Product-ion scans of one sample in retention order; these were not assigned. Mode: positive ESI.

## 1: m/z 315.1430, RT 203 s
313.1590|8
297.1481|9
280.1387|15
279.1357|63
225.0883|6
211.0739|18
177.0902|7
150.0599|8
149.0582|100
105.0329|35

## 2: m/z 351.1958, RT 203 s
349.1969|49
349.1576|54
307.1422|61
300.2109|33
293.1320|67
250.1048|32
235.0917|100
231.0510|32
189.0243|34
121.0654|33

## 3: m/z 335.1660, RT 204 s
333.1184|49
300.1179|40
251.0962|46
238.1154|38
205.0740|43
191.0470|38
171.0317|42
151.0613|38
149.0583|100
106.0347|68

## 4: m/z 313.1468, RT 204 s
293.1736|5
225.1120|5
177.0890|11
169.0862|5
149.0579|100
123.0422|4
105.0315|17
95.0477|5

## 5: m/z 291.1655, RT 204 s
289.1356|3
274.1732|5
273.1674|32
202.1146|12
201.1102|100
184.1046|4
183.0995|9
129.0530|24
111.0427|23
101.0580|8

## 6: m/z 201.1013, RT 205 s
180.2237|14
155.0681|13
147.0643|19
137.0914|12
130.0576|13
129.0518|100
112.0463|32
111.0428|91
102.0645|14
101.0590|48

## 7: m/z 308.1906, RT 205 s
291.1683|16
273.1660|36
213.1292|10
202.1142|23
202.0728|9
201.1104|100
183.0985|17
129.0514|19
111.0421|13
101.0587|12

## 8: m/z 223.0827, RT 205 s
214.1201|82
204.0503|74
202.0869|76
201.0933|76
192.0679|100
191.0607|71
189.1272|82
166.9970|71
157.0525|82
135.0788|91

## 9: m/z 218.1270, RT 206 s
203.1130|6
202.1170|6
201.1107|100
183.0995|8
147.0651|5
137.0975|6
129.0530|29
112.0436|7
111.0426|17
101.0596|7

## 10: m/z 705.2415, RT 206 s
366.1371|24
365.1778|15
365.1321|100
343.1041|30
327.1537|13
326.0892|11
219.1008|9
182.0519|16
181.0475|50
137.0603|13

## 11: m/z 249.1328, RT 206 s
229.0828|76
226.0945|76
207.1348|100
203.0609|76
187.1321|73
184.0768|88
167.1050|76
143.1098|85
137.0975|76
134.0627|76

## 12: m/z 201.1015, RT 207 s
185.1124|8
183.0983|17
155.1059|8
139.1085|19
137.0924|12
129.0532|100
112.0458|10
111.0422|96
101.0579|54
95.0827|8

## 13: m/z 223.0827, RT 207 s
207.1364|100
186.1218|64
182.1586|51
149.0997|58
137.1002|51
119.0178|51
117.9078|51
102.0251|53
97.0645|64
91.0532|58

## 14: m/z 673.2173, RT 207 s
343.1053|6
327.1536|11
314.0919|12
313.0884|57
295.0774|10
181.0478|16
169.0464|5
152.0387|6
151.0370|100
137.0568|6

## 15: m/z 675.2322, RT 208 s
365.1335|31
337.1013|16
327.1579|11
314.0916|17
313.0894|78
181.0447|6
169.0477|20
152.0401|7
151.0369|100
137.0578|8

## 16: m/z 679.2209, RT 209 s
634.2238|6
367.1407|7
366.1350|54
365.1325|100
339.1087|9
338.1086|12
337.1895|8
337.1015|45
335.1764|12
209.0506|6

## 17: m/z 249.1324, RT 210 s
247.0827|100
233.1197|59
229.0767|75
215.0229|41
211.0589|44
189.0954|49
167.1049|42
159.0471|47
131.0822|46
129.0167|42

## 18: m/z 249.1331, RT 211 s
227.1061|51
223.0793|47
211.0590|47
205.0740|100
203.1142|55
175.0987|53
144.9590|49
123.1150|55
111.0503|53
105.0331|51

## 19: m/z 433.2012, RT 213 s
379.1886|13
361.1771|33
349.1777|24
319.1698|16
308.1693|16
307.1673|100
187.1093|23
133.0610|11
131.0471|28
107.0477|58

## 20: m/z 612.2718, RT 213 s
379.1780|13
349.1795|14
308.1713|16
307.1660|48
295.1011|12
284.1672|17
283.1659|100
259.0764|15
189.1245|16
107.0476|18

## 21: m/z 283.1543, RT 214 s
283.1550|14
281.1302|13
223.0937|17
211.0764|18
189.1203|14
185.1520|11
173.0998|11
147.0787|17
133.0646|15
107.0469|100

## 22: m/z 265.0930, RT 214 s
218.0847|12
217.0833|41
206.0835|12
205.0841|94
203.0681|17
190.0600|25
173.0583|100
145.0621|16
128.0587|19
115.0523|28

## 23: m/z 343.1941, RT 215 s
325.1366|6
271.0973|6
167.1384|6
164.0732|12
163.0734|100
125.0573|7
123.0367|6
106.0331|8
105.0319|49
99.0411|5

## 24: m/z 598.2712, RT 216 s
596.3494|10
581.2775|10
283.1578|9
265.1107|8
217.1594|8
187.0043|9
184.0705|100
179.1045|10
151.0686|8
124.9984|45

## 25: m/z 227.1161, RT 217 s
225.1073|10
210.1157|11
209.1149|65
181.1199|50
164.1133|17
163.1098|100
149.0596|23
145.0981|17
135.1145|29
119.0821|11

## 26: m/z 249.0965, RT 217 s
237.1102|78
229.0668|82
219.0885|89
199.0966|93
191.1350|89
179.0007|96
171.0993|78
152.9758|100
152.0624|82
135.0821|82

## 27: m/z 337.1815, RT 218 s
335.1768|100
329.1733|85
261.1439|73
248.0622|76
234.0952|73
224.9779|70
222.9695|73
181.0842|73
163.1121|73
127.1089|70

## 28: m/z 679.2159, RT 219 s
677.1919|3
393.2246|3
367.1996|4
367.1355|3
366.1369|17
365.1330|100
355.1699|3
339.1797|3
338.1058|11
337.1015|39

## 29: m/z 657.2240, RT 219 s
641.2269|14
365.1388|14
344.1021|25
343.0992|42
321.1350|14
312.0904|13
297.1524|15
182.0510|19
181.0474|100
133.0640|14

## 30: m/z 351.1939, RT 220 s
349.1927|100
349.1631|76
335.2197|37
331.2037|39
297.2250|37
223.1685|39
207.1226|37
190.0646|37
151.0931|53
109.0648|39

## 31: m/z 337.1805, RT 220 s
335.1795|100
335.1258|28
315.0265|28
297.0879|29
251.1247|29
243.1208|33
222.0946|28
190.1687|34
149.0582|29
107.0868|32

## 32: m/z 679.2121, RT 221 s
368.1531|7
366.1361|21
365.1884|8
365.1345|100
338.1038|16
337.1013|50
336.3251|5
336.1852|7
335.1784|6
301.0936|8

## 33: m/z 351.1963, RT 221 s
349.1985|100
349.1663|46
336.1938|25
335.2166|37
273.1766|27
233.1957|33
216.0212|34
209.0818|29
155.1053|38
153.0963|26

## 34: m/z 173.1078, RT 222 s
156.1088|13
155.1048|100
137.0944|21
127.1102|6
119.0828|16
113.0564|5
109.0988|17
100.0806|5
96.0848|9
95.0839|32

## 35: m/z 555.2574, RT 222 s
553.2030|14
402.1866|27
401.1823|74
384.1713|21
383.1710|100
265.0957|14
247.0838|46
229.0755|25
211.0639|22
185.0828|25

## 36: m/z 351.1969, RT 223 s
349.1949|100
349.1603|49
297.0947|18
251.0742|20
229.0939|16
211.1278|16
209.0679|18
206.0404|16
187.0696|15
144.0891|16

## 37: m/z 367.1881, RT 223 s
365.2278|5
365.1848|9
365.1328|100
364.4393|3
349.2014|4
227.1271|3
225.1064|6
195.0959|3
109.1001|3
109.0253|3

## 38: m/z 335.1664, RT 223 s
333.1737|100
301.1418|63
289.1758|63
234.1256|54
233.1562|57
224.1169|57
199.0096|54
150.0608|72
149.0563|85
105.0305|78

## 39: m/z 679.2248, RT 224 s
368.1467|7
366.1364|30
365.1328|100
339.1118|6
338.1092|11
337.1610|10
337.1018|62
336.1866|6
335.1816|17
223.1298|6

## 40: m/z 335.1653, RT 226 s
333.1960|42
333.1656|70
300.7417|40
265.0847|42
257.0955|40
233.1289|42
217.0891|48
155.1102|40
149.0593|100
137.1302|42

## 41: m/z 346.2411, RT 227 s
312.2197|24
311.2194|100
293.2090|56
275.1977|21
211.1677|52
164.0782|37
163.0736|30
149.0972|23
127.1111|24
105.0315|20

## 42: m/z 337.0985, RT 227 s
337.1022|100
335.1808|68
321.3104|3
319.1650|4
163.1122|3
157.0975|3
133.1068|3
125.0907|3
123.9835|3
99.0450|3

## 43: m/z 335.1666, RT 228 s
333.2051|70
333.1598|63
317.1756|40
151.0947|44
151.0605|49
150.0605|100
149.0596|61
119.0830|39
106.0347|50
105.0344|44

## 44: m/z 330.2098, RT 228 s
313.1937|11
296.1896|22
295.1875|79
277.1809|18
210.1180|9
209.1137|42
150.0612|11
149.0574|100
105.0681|9
105.0317|29

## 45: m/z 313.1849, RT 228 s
293.2075|18
277.1752|12
209.1155|18
197.1239|9
181.1217|9
155.1038|10
150.0571|14
149.0582|100
106.0334|14
105.0322|19

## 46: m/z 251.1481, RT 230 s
249.1451|100
232.0828|27
192.1368|29
177.0854|34
163.1477|29
160.9811|31
115.0732|29
110.9833|36
105.0332|37
92.9794|27

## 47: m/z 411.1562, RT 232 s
411.1584|19
409.2570|8
409.2144|10
395.2351|14
219.9752|6
218.0857|7
217.0810|100
177.0912|5
159.0722|6
109.0959|6

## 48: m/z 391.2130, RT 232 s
374.2216|30
373.2198|100
356.2074|18
355.2116|41
245.1362|22
231.1226|14
217.1406|29
213.1100|18
203.1241|11
175.0952|12

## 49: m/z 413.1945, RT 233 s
411.1631|100
392.2080|37
363.2220|35
351.1422|42
296.1018|44
235.0910|37
217.0817|90
191.0653|52
185.1133|72
98.0956|41

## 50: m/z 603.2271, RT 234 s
411.9968|3
395.7281|3
367.1453|3
366.1332|25
365.1337|100
276.1520|3
262.1076|4
261.1083|18
163.0360|3
144.0796|4

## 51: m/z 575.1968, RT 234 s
366.1341|7
365.1337|7
339.1125|5
338.1054|25
337.1997|9
337.1026|100
262.1083|7
261.1086|28
195.1358|6
173.0842|7

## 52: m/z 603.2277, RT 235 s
577.5209|12
380.9696|9
367.1314|13
366.1323|14
365.2292|14
365.1331|100
259.0946|13
231.0783|8
181.0495|10
139.0108|9

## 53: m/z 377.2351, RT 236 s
360.2475|12
359.2396|100
285.2096|10
267.1930|14
229.1481|9
218.1415|9
217.1402|69
143.1044|20
125.0938|23
107.0829|7

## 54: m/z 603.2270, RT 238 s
567.2943|2
562.8187|2
451.2344|2
367.1352|3
366.1950|3
366.1380|22
365.1921|3
365.1325|100
262.1147|3
261.1062|29

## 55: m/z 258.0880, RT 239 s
240.1279|10
239.1255|36
215.0163|3
197.0097|2
178.9992|3
164.0762|16
163.0735|100
160.9894|2
106.0349|5
105.0319|34

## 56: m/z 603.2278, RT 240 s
433.1805|3
381.1496|3
367.1340|7
366.1382|24
365.1949|3
365.1337|100
363.1806|3
262.1146|6
261.1082|36
243.0883|3

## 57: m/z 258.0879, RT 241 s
256.2642|4
240.1320|7
239.1259|47
238.1063|4
235.1196|4
203.1369|4
164.0763|16
163.0735|100
106.0351|9
105.0313|44

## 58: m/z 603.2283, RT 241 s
601.3215|6
433.1658|5
367.1395|6
366.1366|43
365.1337|100
339.1860|5
262.1097|6
261.1073|26
125.0995|5
111.0085|5

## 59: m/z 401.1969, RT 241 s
399.2999|58
383.2075|61
238.0965|72
229.0862|78
227.1301|100
171.0992|88
167.0716|59
163.1096|49
157.0857|62
125.0929|57

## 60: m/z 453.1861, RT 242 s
451.2682|100
434.2037|37
395.2346|29
345.1179|28
309.1703|33
273.1832|30
261.1056|79
226.0677|28
211.0908|29
105.0352|34

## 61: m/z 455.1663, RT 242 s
453.2808|85
452.2634|97
437.2826|70
336.1792|100
335.6754|70
261.1091|91
217.0481|76
161.0619|70
156.0923|70
127.0798|82

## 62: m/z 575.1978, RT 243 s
573.3071|4
358.0767|4
340.0648|4
339.1086|6
339.0432|5
338.1055|29
337.1023|100
263.1120|4
262.1113|9
261.1079|47

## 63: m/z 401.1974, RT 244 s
383.2055|35
369.2319|33
245.1354|34
239.1197|35
228.1245|37
227.1253|100
213.1107|51
189.1149|57
157.0839|70
107.0835|32

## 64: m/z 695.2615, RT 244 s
573.1858|14
458.1736|32
457.1742|100
301.0872|26
269.0662|15
263.0768|23
245.0666|38
231.0542|30
227.0572|22
149.0933|13

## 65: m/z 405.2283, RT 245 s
388.2396|28
387.2351|100
370.2261|12
369.2252|48
245.1363|62
227.1240|36
218.1467|14
217.1414|75
189.1088|17
171.0965|14

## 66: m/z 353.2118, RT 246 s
351.2096|97
335.1884|74
257.0763|74
251.1642|79
239.1228|79
207.1434|71
165.1303|79
155.1077|71
117.0695|82
95.0885|100

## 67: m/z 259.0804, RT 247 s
220.1021|12
200.1691|16
199.1666|100
189.1646|14
164.0764|33
157.9958|14
155.1424|15
109.0980|17
106.0830|19
106.0360|13

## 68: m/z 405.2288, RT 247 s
388.2375|26
387.2354|100
369.2247|25
245.1358|30
227.1263|20
218.1458|6
217.1424|20
189.1093|7
171.0991|12
125.0923|5

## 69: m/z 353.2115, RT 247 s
351.2125|100
327.2032|23
279.1567|27
229.0819|29
226.9684|23
169.1286|25
151.0931|26
114.0369|23
108.0890|27
107.0835|24

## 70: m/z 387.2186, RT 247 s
385.2621|57
385.2205|45
369.2263|80
295.1884|48
239.1290|44
211.1284|51
199.1280|100
189.1061|55
171.1011|67
125.0935|72

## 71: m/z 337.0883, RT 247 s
335.2219|48
335.1823|100
301.0955|46
277.1242|60
231.1042|44
222.0946|44
165.0629|50
157.9858|44
157.0975|42
151.0736|48

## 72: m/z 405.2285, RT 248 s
388.2385|20
387.2363|100
369.2234|20
246.1379|5
245.1359|24
227.1268|19
217.1409|22
189.1091|9
171.0988|10
125.0944|6

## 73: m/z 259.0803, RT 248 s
236.9516|45
217.0979|47
217.0774|100
199.1642|98
179.0992|45
164.0767|86
163.0741|65
149.1055|53
131.0345|47
106.0847|53

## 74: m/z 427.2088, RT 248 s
425.2468|54
425.2080|100
384.2013|30
295.1071|35
255.1216|29
243.1213|33
241.1501|30
223.0497|34
191.1048|30
167.9800|29

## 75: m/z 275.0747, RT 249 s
257.1084|79
249.1752|83
237.1380|79
237.0217|79
195.0776|93
167.1000|90
144.0892|86
143.0909|76
109.1043|76
106.0668|100

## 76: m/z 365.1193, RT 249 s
294.0801|86
293.1501|100
281.0635|86
275.1949|86
213.0975|89
197.1239|96
167.0717|86
166.0940|93
129.0824|79
105.0305|89

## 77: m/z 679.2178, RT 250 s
531.6195|7
474.1554|9
367.1349|10
366.1356|49
365.2408|7
365.1339|100
338.1083|17
337.1017|52
136.1171|6
135.0729|6

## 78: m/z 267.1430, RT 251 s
265.1437|100
215.1397|83
214.8569|55
199.0602|62
187.1050|55
179.1338|79
151.0687|53
125.0998|55
109.0648|53
105.0678|53

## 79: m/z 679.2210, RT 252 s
367.1366|9
366.1382|38
365.1324|100
338.1022|22
337.1020|76
335.1740|10
199.1528|6
175.0410|6
167.0716|6
145.0716|8

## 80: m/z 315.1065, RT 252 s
313.1573|20
303.1429|8
290.1823|11
278.2540|9
270.1325|8
217.1536|7
177.0881|12
150.0596|14
149.0583|100
105.0321|47

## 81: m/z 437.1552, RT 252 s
435.2690|31
435.2353|36
401.2111|46
378.1537|27
377.1550|100
292.1840|19
291.1789|19
235.1250|18
209.0780|23
201.1098|52

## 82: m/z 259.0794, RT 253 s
257.1274|73
243.0836|77
217.0247|73
199.1696|77
171.0604|73
160.9888|77
145.0932|80
137.0562|100
126.0621|73
117.0975|80

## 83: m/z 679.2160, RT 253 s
677.3553|8
615.3798|6
462.0937|6
375.1248|7
367.1474|7
366.1345|17
365.1320|100
338.1028|11
337.1033|54
153.0226|6

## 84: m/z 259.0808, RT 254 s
250.1143|35
245.1090|51
239.1167|36
236.0982|54
211.0648|51
178.9975|65
164.0763|100
145.0309|33
137.0538|63
123.0775|44

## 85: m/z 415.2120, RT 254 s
398.2278|11
397.2162|21
261.1048|22
259.0888|16
228.1268|26
227.1256|100
199.0742|10
189.1098|36
171.0995|63
125.0927|15

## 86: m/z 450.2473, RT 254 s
450.2490|6
416.2328|23
415.2301|71
397.2183|30
246.1365|16
245.1356|100
228.1288|13
227.1259|62
125.0951|9
107.0820|6

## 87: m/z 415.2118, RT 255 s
401.2210|41
398.2191|45
397.2172|45
379.1982|48
261.1075|53
227.1271|100
189.1090|49
171.0986|77
125.0944|45
95.0846|42

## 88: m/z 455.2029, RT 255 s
452.2849|73
317.2109|83
307.1227|62
267.1159|100
259.0918|80
237.0925|60
213.0654|60
205.0798|62
199.0574|65
198.0544|73

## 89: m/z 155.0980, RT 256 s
142.9981|5
137.0947|24
119.0888|10
113.0560|6
111.1070|5
110.1031|28
109.0999|100
99.0441|5
95.0473|8
91.0551|5

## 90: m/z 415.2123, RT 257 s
397.2194|38
361.2301|8
261.1040|8
245.1388|7
239.1243|8
228.1262|10
227.1260|100
189.1093|23
171.0989|51
125.0952|21

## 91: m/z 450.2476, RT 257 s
417.2356|11
416.2323|31
415.2301|100
397.2188|37
246.1393|7
245.1353|51
228.1274|19
227.1254|93
125.0921|10
107.0828|8

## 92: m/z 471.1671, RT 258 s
456.2276|40
455.2263|75
301.0937|46
245.0666|51
231.1237|34
227.0572|100
209.0450|86
191.0343|39
189.0436|36
171.0275|43

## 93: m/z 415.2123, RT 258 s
413.1898|13
398.2234|14
397.2172|74
360.2161|13
228.1255|22
227.1258|100
189.1105|46
171.0993|67
135.0776|13
125.0934|26

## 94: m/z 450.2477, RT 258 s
450.2506|10
416.2363|20
415.2313|100
398.2222|15
397.2161|25
246.1392|9
245.1357|62
228.1261|9
227.1247|76
135.0814|12

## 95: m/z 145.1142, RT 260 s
128.0836|10
127.1115|12
125.0996|14
124.9884|11
117.0886|54
115.0741|24
109.0996|37
104.0765|10
103.0731|100
98.1055|10

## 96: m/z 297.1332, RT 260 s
295.1829|12
263.2140|8
237.2206|8
215.1368|9
177.0863|15
159.1019|9
133.0631|11
117.0007|11
108.0491|20
107.0472|100

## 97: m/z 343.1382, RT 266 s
325.2031|8
291.1992|5
281.2001|4
277.1176|4
199.0574|4
164.0778|14
163.0733|100
107.0930|4
106.0334|6
105.0320|38

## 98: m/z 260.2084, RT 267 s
245.0838|8
243.1743|8
242.2093|21
237.1133|10
230.1091|9
199.1664|44
169.0381|8
155.1399|8
128.9874|9
106.0842|100

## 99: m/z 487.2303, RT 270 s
471.3441|21
471.2493|18
470.2440|22
469.2411|100
299.1451|34
261.1101|17
246.1369|19
245.1359|28
227.1260|90
107.0827|24

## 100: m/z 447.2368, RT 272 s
430.2489|15
429.2462|100
412.2436|11
411.2342|31
259.1508|26
245.1369|34
241.1429|40
227.1252|17
149.0576|16
149.0214|11

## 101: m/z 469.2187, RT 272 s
467.2177|59
453.2737|71
380.2018|51
371.1768|51
281.1405|55
278.1446|51
227.1332|53
155.1078|100
143.0529|51
105.0638|57

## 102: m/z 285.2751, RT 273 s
283.1458|7
249.1469|4
242.2401|4
241.2331|26
240.2298|100
224.1021|4
223.8194|3
201.1769|4
184.1120|4
125.0949|4

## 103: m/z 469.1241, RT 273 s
467.2452|100
466.2470|85
435.2675|73
379.6591|63
351.7050|71
341.1772|73
261.1044|71
205.0578|73
181.1190|63
166.0863|63

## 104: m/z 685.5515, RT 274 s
527.1955|7
371.2188|8
366.2783|7
351.1532|8
344.2982|27
343.2934|69
343.1520|8
307.2690|9
241.2323|31
240.2309|100

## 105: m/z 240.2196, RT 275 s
207.1320|14
179.0725|16
177.0034|14
164.9991|14
164.0759|22
163.0748|77
116.9985|14
109.0988|16
105.0314|100
93.0676|15

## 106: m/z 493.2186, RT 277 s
491.2910|24
474.2781|29
473.2771|27
422.2820|27
402.2169|22
401.2160|100
274.1690|40
273.1660|44
191.0718|22
128.1150|22

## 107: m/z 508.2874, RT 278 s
491.2847|13
474.2753|31
473.2715|78
402.2166|17
401.2131|68
274.1704|14
273.1678|100
201.1110|18
111.0428|16
101.0577|14

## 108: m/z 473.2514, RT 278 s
454.2537|27
435.2693|42
402.2148|26
401.2143|100
283.1571|36
257.0604|25
227.1265|50
227.0680|26
201.1112|84
111.0427|40

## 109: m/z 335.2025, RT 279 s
333.1736|39
305.1607|25
265.1236|26
243.0928|30
229.0819|27
183.1447|26
150.0622|25
149.0582|100
134.0857|27
106.0339|51

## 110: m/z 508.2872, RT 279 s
505.3103|14
492.2872|13
474.2721|20
473.2717|100
402.2205|33
401.2145|84
337.1970|14
273.1676|84
201.1073|16
101.0601|14

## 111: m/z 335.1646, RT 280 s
333.1956|43
333.1640|44
318.2103|25
317.2063|51
279.2282|32
233.0682|24
231.8829|24
150.0590|100
149.0591|100
105.0311|33

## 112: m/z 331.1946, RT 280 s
295.1921|9
279.1949|24
189.1095|34
176.9873|10
171.1004|25
150.0618|15
149.0576|100
125.0941|19
105.0322|36
97.1009|11

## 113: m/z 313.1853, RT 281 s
279.1942|16
261.1855|8
223.2100|6
223.1316|9
199.2032|5
173.0736|6
171.1035|6
150.0611|11
149.0574|100
105.0310|27

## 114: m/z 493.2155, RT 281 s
491.2907|84
491.2509|78
491.2227|100
479.2924|53
477.2817|55
293.1659|86
213.1119|69
207.1320|63
149.0920|51
105.0740|57

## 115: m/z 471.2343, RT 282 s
455.2444|23
454.2514|20
453.3334|18
453.2450|100
283.1514|39
261.1109|22
245.1363|50
228.1246|20
227.1252|91
209.1188|20

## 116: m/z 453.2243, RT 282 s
451.2636|100
451.2238|94
362.1505|39
251.1783|38
227.1266|64
210.1214|35
209.1169|36
193.1220|38
175.0146|35
149.0182|38

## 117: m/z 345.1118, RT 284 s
291.1889|11
261.1879|6
240.2267|11
217.9863|5
213.1060|7
164.0745|29
163.0727|100
127.1066|6
106.0359|7
105.0314|42

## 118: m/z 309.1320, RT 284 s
255.1023|47
216.1114|55
169.0628|55
165.0704|52
162.0669|63
147.0450|57
137.0593|52
133.0619|63
115.0526|43
107.0495|100

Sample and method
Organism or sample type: Homo sapiens
Instrument: maXis
Preparation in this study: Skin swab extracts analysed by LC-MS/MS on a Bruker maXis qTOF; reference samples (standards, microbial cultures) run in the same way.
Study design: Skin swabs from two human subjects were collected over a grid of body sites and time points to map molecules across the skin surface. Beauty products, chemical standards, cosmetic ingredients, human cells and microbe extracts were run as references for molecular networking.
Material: skin swab
Dataset: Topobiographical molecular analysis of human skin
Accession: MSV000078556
